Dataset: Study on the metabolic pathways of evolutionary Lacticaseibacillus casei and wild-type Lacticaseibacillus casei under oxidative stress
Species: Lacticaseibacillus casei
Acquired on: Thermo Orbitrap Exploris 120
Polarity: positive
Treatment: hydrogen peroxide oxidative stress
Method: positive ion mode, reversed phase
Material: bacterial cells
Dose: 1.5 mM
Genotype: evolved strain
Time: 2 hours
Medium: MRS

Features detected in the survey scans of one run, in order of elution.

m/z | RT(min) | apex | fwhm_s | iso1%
258.1700 | 3.07 | 3.1e6 | 2 | -
561.2891 | 3.07 | 3.1e6 | 2 | -
352.1505 | 3.07 | 3.0e6 | 2 | -
423.1996 | 3.07 | 2.5e6 | 2 | -
656.8123 | 3.07 | 2.5e6 | 2 | -
717.3447 | 3.07 | 2.5e6 | 3 | -
507.7566 | 3.07 | 2.2e6 | 2 | -
404.2027 | 3.07 | 2.2e6 | 2 | -
807.4037 | 3.07 | 2.0e6 | 2 | -
757.0088 | 3.07 | 2.0e6 | 2 | 139
496.7440 | 3.07 | 1.9e6 | 2 | 56
472.2409 | 3.07 | 6.7e6 | 3 | 48
501.2678 | 3.07 | 6.2e6 | 3 | -
515.2462 | 3.07 | 5.0e6 | 3 | 26
600.2998 | 3.07 | 3.5e6 | 3 | -
441.7196 | 3.07 | 3.4e6 | 2 | 31
542.7731 | 3.07 | 3.3e6 | 2 | -
212.1338 | 3.07 | 3.3e6 | 2 | -
678.3216 | 3.07 | 2.9e6 | 3 | -
373.2447 | 3.07 | 2.4e6 | 2 | -
345.1846 | 3.07 | 1.9e6 | 3 | 62
228.1344 | 3.07 | 1.9e6 | 2 | -
280.1294 | 3.08 | 1.0e7 | 2 | 14
346.1978 | 3.08 | 7.3e6 | 2 | -
348.1768 | 3.08 | 7.0e6 | 4 | -
584.3048 | 3.08 | 5.5e6 | 3 | -
490.2279 | 3.08 | 4.3e6 | 2 | 50
650.2786 | 3.08 | 4.2e6 | 2 | -
294.1451 | 3.08 | 3.7e6 | 2 | -
339.6642 | 3.08 | 3.1e6 | 3 | 37
345.1448 | 3.08 | 2.8e6 | 2 | -
730.3375 | 3.08 | 2.7e6 | 3 | 42
546.7513 | 3.08 | 2.6e6 | 2 | 55
845.3823 | 3.08 | 2.4e6 | 3 | 75
235.6704 | 3.08 | 2.3e6 | 3 | -
398.2040 | 3.08 | 2.0e6 | 2 | -
309.8226 | 3.08 | 1.9e6 | 5 | -
635.8055 | 3.08 | 1.3e7 | 2 | 64
585.7830 | 3.08 | 6.1e6 | 2 | 66
519.2414 | 3.08 | 4.7e6 | 4 | 22
